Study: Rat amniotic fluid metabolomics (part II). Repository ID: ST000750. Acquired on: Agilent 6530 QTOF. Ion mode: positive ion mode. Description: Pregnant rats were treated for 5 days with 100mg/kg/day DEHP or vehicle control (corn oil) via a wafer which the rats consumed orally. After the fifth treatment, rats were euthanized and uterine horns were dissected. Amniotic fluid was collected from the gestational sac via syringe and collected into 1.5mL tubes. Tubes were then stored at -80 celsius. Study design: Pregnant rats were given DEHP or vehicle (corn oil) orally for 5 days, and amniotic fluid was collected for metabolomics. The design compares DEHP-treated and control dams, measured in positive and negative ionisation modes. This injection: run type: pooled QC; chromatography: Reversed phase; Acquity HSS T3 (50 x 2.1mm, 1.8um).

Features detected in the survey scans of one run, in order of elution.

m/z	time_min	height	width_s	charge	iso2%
192.614	21.88	5.1e3	5	-	-
551.335	21.88	3.9e3	3	-	-
453.298	21.89	2.4e4	3	1	-
385.212	21.89	1.1e4	4	1	-
331.227	21.89	9.2e3	4	1	22
393.230	21.89	7.1e3	4	-	-
455.330	21.89	5.5e3	3	-	-
469.356	21.89	4.3e3	4	1	-
669.418	21.89	4.2e3	4	1	-
329.248	21.90	2.9e4	5	1	-
443.297	21.90	7.9e3	6	1	46
279.230	21.90	7.3e3	3	-	-
392.313	21.90	6.6e3	4	-	-
307.244	21.90	6.3e3	6	-	-
469.267	21.90	5.6e3	4	-	-
99.970	21.91	1.3e4	66	-	-
323.251	21.91	7.4e3	18	-	-
355.229	21.91	7.3e3	3	1	-
454.385	21.91	6.9e3	4	-	-
328.256	21.91	4.6e3	3	-	-
513.307	21.91	4.2e3	3	-	-
144.980	21.91	4.1e3	27	-	-
277.212	21.91	3.9e3	8	-	-
297.241	21.91	9.8e3	5	1	-
283.229	21.91	9.3e3	2	-	-
267.645	21.91	5.5e3	5	-	-
487.324	21.93	9.4e3	5	1	-
440.772	21.93	9.2e3	3	2	-
600.281	21.93	7.9e3	4	1	44
526.307	21.94	1.5e4	4	2	-
321.624	21.94	1.0e4	4	2	-
287.634	21.94	1.0e4	3	2	-
558.295	21.94	8.1e3	4	-	-
397.309	21.94	7.8e3	5	1	-
452.775	21.94	7.7e3	3	1	-
415.318	21.94	6.4e3	2	-	-
527.316	21.94	4.6e3	4	-	-
785.969	21.94	4.1e3	2	2	-
281.156	21.94	4.0e3	4	-	-
288.635	21.95	2.8e4	4	2	-
604.293	21.95	2.4e4	3	1	11
798.978	21.95	1.5e4	3	2	-
289.633	21.95	1.3e4	4	2	-
341.263	21.95	1.2e4	7	-	-
548.302	21.95	1.1e4	2	2	-
281.645	21.95	9.3e3	3	-	-
573.310	21.95	8.7e3	3	2	-
240.100	21.95	7.2e3	4	-	-
372.527	21.95	7.0e3	2	3	-
549.303	21.95	6.8e3	3	2	-
802.487	21.95	6.2e3	2	-	-
287.134	21.95	4.8e3	4	-	-
371.277	21.96	1.8e4	3	-	-
810.977	21.96	9.0e3	2	2	-
560.298	21.96	7.3e3	3	2	-
779.972	21.96	5.3e3	2	2	-
104.107	21.96	1.5e4	5	-	-
518.794	21.96	5.5e3	3	-	-
585.307	21.96	4.7e3	2	-	-
822.976	21.96	4.6e3	2	-	-
258.625	21.97	1.9e4	3	2	-
563.313	21.97	1.6e4	4	2	-
500.279	21.97	1.4e4	3	-	-
300.634	21.97	1.3e4	4	-	-
530.292	21.97	1.2e4	2	2	-
501.297	21.97	8.8e3	2	2	-
509.335	21.97	8.6e3	5	1	-
628.297	21.97	8.0e3	4	1	-
532.810	21.97	7.9e3	3	2	-
274.149	21.97	5.3e3	5	-	-
301.635	21.97	4.8e3	4	2	-
269.626	21.97	4.4e3	4	-	-
582.295	21.97	4.1e3	4	-	-
572.298	21.97	4.0e3	4	-	-
303.648	21.98	2.4e4	3	2	-
333.625	21.98	4.5e3	4	-	-
531.345	21.99	8.4e3	3	-	-
447.267	21.99	5.8e3	4	-	-
511.292	21.99	5.5e3	2	2	-
380.335	21.99	5.3e3	5	-	-
524.279	22.00	2.2e4	3	-	-
415.305	22.00	1.9e4	4	1	-
363.311	22.00	1.1e4	4	-	-
548.279	22.00	8.4e3	2	-	-
195.122	22.00	6.0e3	5	-	-
201.133	22.00	5.3e3	5	-	-
497.204	22.00	4.5e3	3	-	-
454.335	22.00	4.3e3	3	-	-
282.625	22.01	1.9e4	3	-	-
101.965	22.01	5.5e3	59	-	-
142.989	22.01	4.9e3	37	-	-
309.216	22.01	7.4e3	6	-	-
508.342	22.01	5.7e3	4	-	-
325.232	22.01	4.8e3	4	-	-
223.146	22.02	2.4e4	4	2	-
459.327	22.02	2.3e4	3	1	-
491.293	22.02	2.0e4	4	1	11
145.954	22.02	1.5e4	60	-	-
424.364	22.02	1.5e4	5	1	-
140.994	22.02	1.2e4	61	-	-
239.150	22.02	9.5e3	5	-	-
283.257	22.02	4.3e3	7	-	-
461.317	22.02	4.0e3	5	-	-
575.375	22.02	4.0e3	3	-	-
407.337	22.03	2.2e4	5	1	-
369.240	22.03	1.1e4	2	-	-
189.620	22.03	7.7e3	3	-	-
439.320	22.03	5.7e3	2	-	-
335.252	22.03	5.7e3	5	-	-
343.223	22.03	5.4e3	3	-	-
168.984	22.03	5.1e3	106	-	-
507.354	22.03	3.9e3	3	-	-
535.316	22.04	2.3e4	4	1	14
306.175	22.04	2.0e4	2	-	-
281.247	22.04	1.9e4	4	1	-
267.172	22.04	1.6e4	2	-	-
324.148	22.04	1.2e4	2	-	-
359.223	22.04	9.9e3	3	-	-
315.232	22.04	9.8e3	2	-	-
299.258	22.04	9.0e3	3	-	-
307.226	22.04	8.8e3	2	-	-
283.172	22.04	7.8e3	4	-	-
169.105	22.04	6.0e3	3	-	-
293.208	22.04	4.1e3	3	-	-
375.252	22.04	4.0e3	4	-	-
468.390	22.05	2.5e4	4	1	6
451.363	22.05	2.4e4	4	1	-
503.352	22.05	1.9e4	2	-	-
579.342	22.05	1.2e4	3	-	-
505.337	22.05	6.8e3	4	-	-
604.293	22.06	2.5e4	3	1	10
104.107	22.06	2.4e4	3	-	-
512.417	22.06	1.6e4	4	1	-
495.388	22.06	1.2e4	5	-	-
281.645	22.06	1.2e4	3	-	-
372.528	22.06	9.8e3	2	-	-
504.825	22.06	8.1e3	2	-	-
428.772	22.06	7.9e3	2	-	-
550.304	22.06	1.9e4	2	2	-
289.633	22.06	1.6e4	4	2	-
623.439	22.06	1.5e4	3	1	-
287.634	22.06	1.2e4	3	2	-
558.297	22.06	1.1e4	4	-	-
559.299	22.06	8.2e3	4	-	-
832.967	22.06	6.3e3	4	2	-
271.659	22.06	6.1e3	3	2	-
287.133	22.06	5.6e3	3	-	-
547.802	22.06	5.0e3	3	-	-
807.965	22.07	1.3e4	3	2	-
546.797	22.07	6.4e3	4	-	-
802.986	22.07	5.3e3	2	2	-
533.346	22.07	4.4e3	3	-	-
560.299	22.08	1.4e4	4	2	-
819.965	22.08	8.0e3	4	2	-
822.978	22.09	2.7e4	4	2	-
813.981	22.09	7.3e3	3	1	-
834.978	22.09	7.0e3	3	1	-
561.797	22.09	5.3e3	5	1	-
572.300	22.09	4.4e3	4	2	-
249.112	22.10	3.0e4	3	1	-
997.626	22.10	2.7e4	4	1	-
149.023	22.10	2.5e4	3	1	-
590.323	22.10	2.2e4	5	-	-
456.738	22.10	1.6e4	3	2	-
167.032	22.10	1.3e4	2	-	-
231.101	22.10	1.3e4	3	-	-
453.726	22.10	7.5e3	3	-	-
300.634	22.10	6.9e3	6	2	-
591.400	22.10	6.9e3	5	-	-
575.314	22.10	6.3e3	3	2	-
609.831	22.10	5.9e3	2	2	-
433.115	22.10	5.1e3	4	1	52
530.295	22.11	2.5e4	3	2	-
500.277	22.11	1.9e4	3	1	-
144.019	22.11	1.2e4	5	-	-
303.647	22.11	9.5e3	6	2	-
258.624	22.11	8.9e3	5	2	-
531.304	22.11	5.7e3	3	-	-
415.144	22.11	5.5e3	3	-	-
83.085	22.11	4.1e3	3	-	-
226.099	22.11	4.0e3	4	-	-
605.421	22.12	2.4e4	4	1	9
777.963	22.12	1.6e4	4	2	-
973.625	22.12	1.1e4	3	1	-
270.625	22.12	9.6e3	4	-	-
790.967	22.12	6.5e3	4	-	-
269.247	22.12	5.2e3	5	-	-
795.963	22.12	5.1e3	4	2	-
309.239	22.12	4.4e3	2	-	-
635.435	22.12	4.1e3	3	1	-
432.739	22.12	2.4e4	3	2	-
506.289	22.12	1.4e4	3	2	-
536.298	22.12	1.2e4	4	2	-
184.073	22.12	9.8e3	3	-	-
680.405	22.12	9.2e3	2	2	-
649.450	22.12	7.8e3	4	1	-
538.301	22.12	6.2e3	5	-	-
995.621	22.12	5.1e3	4	1	-
783.965	22.12	4.8e3	3	2	-
282.625	22.12	4.7e3	3	-	-
765.968	22.13	2.0e4	4	1	-
525.291	22.13	1.6e4	3	2	-
535.299	22.13	6.3e3	3	-	-
753.953	22.13	6.1e3	3	2	-
599.435	22.13	5.7e3	2	-	-
776.964	22.13	3.9e3	3	2	-
580.291	22.14	2.5e4	4	1	14
276.633	22.14	1.8e4	3	2	-
297.149	22.14	1.6e4	4	2	-
240.100	22.14	1.5e4	3	-	-
293.247	22.14	1.4e4	3	1	-
570.349	22.14	1.4e4	6	1	-
524.801	22.14	1.2e4	3	-	-
269.644	22.14	8.5e3	4	-	-
796.968	22.14	7.9e3	3	2	-
771.963	22.14	7.5e3	3	2	-
277.632	22.14	7.0e3	4	2	-
275.633	22.14	6.9e3	4	2	-
298.146	22.14	6.7e3	4	2	-
422.771	22.14	6.3e3	3	2	-
665.438	22.14	5.0e3	4	-	-
522.798	22.14	4.8e3	3	-	-
275.135	22.14	4.2e3	4	-	-
333.240	22.15	2.3e4	3	1	-
454.292	22.15	1.6e4	3	-	-
534.299	22.15	8.0e3	4	-	-
295.198	22.15	5.9e3	2	-	-
418.772	22.15	5.7e3	3	2	-
304.654	22.15	4.0e3	3	-	-
417.778	22.16	1.3e4	3	2	-
273.647	22.16	1.2e4	3	2	-
463.308	22.16	9.7e3	3	1	-
297.239	22.16	9.4e3	4	-	-
283.262	22.16	9.1e3	5	1	-
309.623	22.16	7.1e3	4	-	-
246.624	22.16	6.0e3	3	-	-
325.235	22.16	5.2e3	4	-	-
576.282	22.16	5.0e3	4	-	-
586.308	22.16	4.7e3	3	-	-
429.781	22.16	4.5e3	5	-	-
323.254	22.17	1.9e4	4	1	-
507.330	22.17	1.5e4	5	-	-
99.969	22.17	1.3e4	7	-	-
695.406	22.17	6.9e3	3	-	-
339.220	22.17	6.7e3	5	-	-
292.655	22.17	2.7e4	3	2	-
371.255	22.17	1.0e4	5	-	-
569.341	22.17	1.0e4	3	-	-
461.320	22.17	9.0e3	4	1	-
696.400	22.17	6.4e3	3	-	-
395.228	22.17	5.1e3	4	-	-
686.417	22.17	4.8e3	4	-	-
480.341	22.17	4.5e3	5	-	-
457.718	22.17	4.3e3	4	-	-
708.395	22.17	4.3e3	2	-	-
465.097	22.18	2.1e4	3	1	40
460.730	22.18	1.7e4	3	2	-
551.355	22.18	1.6e4	3	-	-
629.810	22.18	1.3e4	3	2	-
473.736	22.18	1.2e4	3	2	-
144.999	22.18	1.1e4	2	-	-
642.314	22.18	6.7e3	2	-	-
733.416	22.18	6.2e3	3	-	-
195.016	22.18	5.4e3	3	-	-
371.048	22.18	5.3e3	3	-	-
506.128	22.18	4.5e3	3	-	-
142.991	22.18	4.4e3	6	-	-
472.731	22.18	4.4e3	3	-	-
827.262	22.18	4.1e3	2	-	-
461.741	22.18	4.0e3	3	-	-
725.339	22.19	3.0e4	3	1	-
809.289	22.19	2.3e4	3	1	-
74.097	22.19	2.2e4	3	-	-
330.021	22.19	1.8e4	3	1	-
394.214	22.19	1.8e4	3	-	-
71.086	22.19	1.8e4	3	-	-
401.129	22.19	1.6e4	3	-	-
273.029	22.19	1.2e4	3	-	-
326.083	22.19	1.1e4	3	-	-
57.071	22.19	1.0e4	3	-	-
563.729	22.19	1.0e4	2	-	-
382.148	22.19	8.1e3	2	2	-
288.994	22.19	6.2e3	3	-	-
299.519	22.19	6.1e3	2	-	-
422.247	22.19	5.5e3	3	-	-
101.965	22.19	5.0e3	7	-	-
167.014	22.20	1.8e4	6	-	-
409.240	22.20	1.5e4	3	-	-
595.381	22.20	1.2e4	4	1	-
699.379	22.20	9.8e3	2	1	-
141.960	22.20	9.2e3	6	-	-
717.444	22.20	8.3e3	3	-	-
503.325	22.20	7.7e3	4	-	-
116.986	22.20	7.5e3	6	-	-
504.318	22.20	7.5e3	4	-	-
309.235	22.20	5.1e3	5	-	-
441.777	22.20	5.1e3	3	-	-
447.327	22.20	4.8e3	4	-	-
501.315	22.20	4.4e3	3	-	-
718.437	22.20	4.0e3	5	-	-
667.408	22.20	3.9e3	3	-	-
381.241	22.21	3.0e4	3	1	-
416.771	22.21	1.6e4	4	-	-
341.260	22.21	1.5e4	3	-	-
186.981	22.21	1.5e4	6	-	-
719.405	22.21	1.4e4	3	1	-
145.954	22.21	1.4e4	7	-	-
305.246	22.21	1.3e4	3	1	-
639.406	22.21	1.3e4	3	1	-
140.994	22.21	1.1e4	7	-	-
487.337	22.21	1.0e4	4	1	-
505.343	22.21	9.9e3	4	-	-
485.324	22.21	9.4e3	4	-	-
126.549	22.21	9.3e3	2	-	-
597.852	22.21	8.4e3	3	2	-
189.619	22.21	8.0e3	2	-	-
383.217	22.21	7.7e3	2	-	-
428.771	22.21	7.7e3	3	-	-
313.273	22.21	7.6e3	2	-	-
398.205	22.21	7.2e3	2	-	-
378.232	22.21	6.9e3	2	-	-
463.326	22.21	6.5e3	2	-	-
129.979	22.21	5.4e3	6	-	-
168.983	22.21	5.3e3	6	-	-
397.224	22.21	4.9e3	3	-	-
110.009	22.21	4.3e3	7	-	-
158.013	22.21	4.2e3	6	-	-
317.244	22.22	8.3e3	5	-	-
375.253	22.22	6.1e3	3	-	-
389.266	22.22	5.5e3	3	-	-
580.293	22.22	2.5e4	2	1	10
297.148	22.22	2.3e4	3	-	-
526.302	22.22	2.2e4	2	2	-
104.107	22.22	1.6e4	2	-	-
766.487	22.22	1.5e4	3	-	-
592.338	22.22	1.3e4	2	1	-
552.822	22.22	7.9e3	2	-	-
275.635	22.22	7.9e3	2	-	-
727.458	22.22	7.4e3	3	1	-
800.486	22.22	6.6e3	2	-	-
774.971	22.22	6.3e3	2	-	-
525.300	22.23	2.5e4	6	2	-
771.965	22.23	2.4e4	5	1	29
771.476	22.23	9.0e3	6	-	-
770.964	22.23	6.7e3	5	-	-
478.329	22.26	8.3e3	5	1	-
949.626	22.27	1.6e4	3	1	-
454.293	22.28	2.9e4	4	1	7
989.620	22.28	5.9e3	2	2	-
971.608	22.28	5.0e3	3	1	30
741.955	22.28	4.9e3	3	2	-
775.985	22.29	1.9e4	4	2	-
599.439	22.29	1.5e4	3	1	-
277.633	22.29	1.2e4	5	2	-
298.146	22.29	1.1e4	5	2	-
796.971	22.29	9.8e3	3	2	-
494.291	22.29	9.7e3	3	2	-
766.981	22.29	6.5e3	4	1	-
476.276	22.29	5.4e3	3	-	-
517.811	22.29	4.3e3	5	-	-
276.634	22.30	2.7e4	4	2	-
297.148	22.30	2.4e4	5	2	-
526.303	22.30	2.0e4	4	2	-
504.313	22.30	1.3e4	3	-	-
549.317	22.30	1.1e4	2	-	-
534.298	22.30	1.1e4	6	-	-
269.645	22.30	1.1e4	4	2	-
507.317	22.30	7.5e3	3	-	-
812.990	22.30	6.9e3	3	2	-
275.635	22.30	6.6e3	5	-	-
537.307	22.30	5.7e3	3	-	-
538.308	22.30	5.6e3	3	2	-
549.808	22.30	5.5e3	4	2	-
790.989	22.30	5.4e3	3	2	-
800.988	22.30	5.3e3	3	2	-
598.268	22.30	5.3e3	5	1	59
246.624	22.30	5.2e3	4	-	-
521.635	22.30	5.2e3	3	3	-
791.974	22.30	4.2e3	4	2	-
580.294	22.31	2.4e4	5	1	15
104.107	22.31	2.0e4	11	-	-
517.362	22.31	1.4e4	3	-	-
301.641	22.31	8.5e3	3	2	-
393.752	22.31	8.1e3	3	-	-
565.330	22.31	6.6e3	5	2	-
431.777	22.31	5.8e3	4	2	-
630.312	22.31	4.3e3	4	-	-
356.526	22.31	4.3e3	3	3	-
443.765	22.31	4.1e3	6	-	-
259.651	22.31	4.0e3	3	-	-
368.426	22.31	3.9e3	10	1	-
434.772	22.32	2.7e4	3	2	-
341.266	22.32	1.5e4	3	1	-
285.223	22.32	1.4e4	3	1	-
459.781	22.32	5.4e3	3	-	-
299.257	22.32	4.3e3	5	-	-
982.667	22.32	4.0e3	5	1	88
594.375	22.32	1.4e4	2	1	-
505.336	22.32	1.3e4	4	-	-
178.103	22.32	1.3e4	3	-	-
